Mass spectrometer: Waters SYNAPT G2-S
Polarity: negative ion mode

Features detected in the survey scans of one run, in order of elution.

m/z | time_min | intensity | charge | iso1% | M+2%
312.015 | 2.55 | 1.1e3 | - | - | -
124.008 | 2.55 | 1.0e3 | - | - | -
835.295 | 2.55 | 8.9e2 | - | - | -
301.001 | 2.55 | 8.4e2 | - | - | -
301.038 | 2.55 | 6.9e2 | - | - | -
288.090 | 2.55 | 6.8e2 | - | - | -
171.067 | 2.55 | 6.0e2 | - | - | -
330.099 | 2.55 | 4.9e2 | - | - | -
301.129 | 2.55 | 4.8e2 | - | - | -
394.153 | 2.55 | 4.5e2 | - | - | -
244.120 | 2.55 | 4.5e2 | - | - | -
331.102 | 2.55 | 3.7e2 | - | - | -
327.142 | 2.55 | 3.6e2 | - | - | -
513.068 | 2.57 | 5.5e3 | 1 | 25 | 6
203.083 | 2.57 | 2.7e3 | - | - | -
377.181 | 2.57 | 2.4e3 | - | - | -
334.132 | 2.57 | 2.1e3 | - | - | -
595.126 | 2.57 | 2.0e3 | - | - | -
208.061 | 2.57 | 1.6e3 | - | - | -
669.197 | 2.57 | 1.2e3 | 1 | 35 | -
289.038 | 2.57 | 1.1e3 | - | - | -
275.066 | 2.57 | 1.0e3 | - | - | -
164.072 | 2.57 | 8.8e2 | - | - | -
433.205 | 2.57 | 8.0e2 | - | - | -
369.082 | 2.57 | 6.5e2 | - | - | -
493.167 | 2.57 | 6.2e2 | - | - | -
651.115 | 2.57 | 6.1e2 | - | - | -
289.164 | 2.57 | 5.9e2 | - | - | -
355.138 | 2.57 | 5.5e2 | - | - | -
262.011 | 2.57 | 3.6e2 | - | - | -
535.049 | 2.57 | 3.1e2 | - | - | -
347.133 | 2.60 | 4.7e3 | - | - | -
294.098 | 2.60 | 4.2e3 | - | - | -
417.140 | 2.60 | 3.7e3 | - | - | -
332.116 | 2.60 | 3.7e3 | - | - | -
292.122 | 2.60 | 3.2e3 | - | - | -
417.174 | 2.60 | 3.1e3 | - | - | -
399.128 | 2.60 | 1.9e3 | - | - | -
373.112 | 2.60 | 1.8e3 | - | - | -
197.118 | 2.60 | 1.8e3 | - | - | -
376.142 | 2.60 | 1.6e3 | 1 | 33 | -
407.189 | 2.60 | 1.2e3 | - | - | -
243.033 | 2.60 | 9.0e2 | - | - | -
449.107 | 2.60 | 8.6e2 | - | - | -
447.021 | 2.60 | 5.6e2 | - | - | -
239.058 | 2.60 | 5.4e2 | - | - | -
637.100 | 2.60 | 5.1e2 | - | - | -
317.123 | 2.62 | 4.2e3 | 1 | 11 | -
415.159 | 2.62 | 3.7e3 | 1 | 18 | -
419.190 | 2.62 | 3.2e3 | - | - | -
387.127 | 2.62 | 1.6e3 | - | - | -
343.138 | 2.62 | 1.4e3 | - | - | -
289.081 | 2.62 | 1.4e3 | - | - | -
285.170 | 2.62 | 1.3e3 | - | - | -
445.169 | 2.62 | 8.3e2 | - | - | -
204.030 | 2.62 | 6.0e2 | - | - | -
459.185 | 2.62 | 4.4e2 | - | - | -
250.108 | 2.62 | 3.8e2 | - | - | -
335.124 | 2.63 | 4.6e3 | - | - | -
349.149 | 2.63 | 3.4e3 | - | - | -
516.171 | 2.63 | 3.0e3 | - | - | -
263.114 | 2.63 | 2.4e3 | - | - | -
337.148 | 2.63 | 2.2e3 | - | - | -
538.154 | 2.63 | 1.9e3 | - | - | -
413.144 | 2.63 | 1.2e3 | - | - | -
183.103 | 2.63 | 1.1e3 | - | - | -
369.117 | 2.63 | 1.0e3 | - | - | -
301.085 | 2.63 | 9.9e2 | - | - | -
227.093 | 2.63 | 7.7e2 | - | - | -
554.125 | 2.63 | 5.0e2 | - | - | -
555.041 | 2.63 | 4.3e2 | - | - | -
507.148 | 2.63 | 3.8e2 | - | - | -
689.250 | 2.63 | 3.1e2 | - | - | -
461.106 | 2.65 | 4.1e3 | 1 | 22 | -
253.051 | 2.65 | 3.9e3 | - | - | -
264.090 | 2.65 | 3.8e3 | - | - | -
498.198 | 2.65 | 3.2e3 | - | - | -
201.113 | 2.65 | 2.8e3 | - | - | -
590.279 | 2.65 | 2.2e3 | 1 | 35 | -
151.040 | 2.65 | 2.1e3 | - | - | -
423.087 | 2.65 | 6.3e2 | - | - | -
395.093 | 2.65 | 6.0e2 | - | - | -
453.098 | 2.65 | 5.6e2 | - | - | -
267.098 | 2.65 | 4.8e2 | - | - | -
449.202 | 2.65 | 4.5e2 | - | - | -
435.127 | 2.65 | 4.3e2 | - | - | -
337.089 | 2.65 | 3.3e2 | - | - | -
172.041 | 2.65 | 3.3e2 | - | - | -
107.050 | 2.67 | 2.7e3 | - | - | -
309.100 | 2.67 | 2.7e3 | - | - | -
242.996 | 2.67 | 2.4e3 | - | - | -
431.188 | 2.67 | 1.8e3 | - | - | -
477.101 | 2.67 | 1.5e3 | - | - | -
565.117 | 2.67 | 1.4e3 | - | - | -
271.155 | 2.67 | 1.1e3 | - | - | -
405.047 | 2.67 | 1.1e3 | - | - | -
225.077 | 2.67 | 9.4e2 | - | - | -
453.106 | 2.67 | 6.8e2 | - | - | -
383.133 | 2.67 | 6.6e2 | - | - | -
230.013 | 2.67 | 6.4e2 | - | - | -
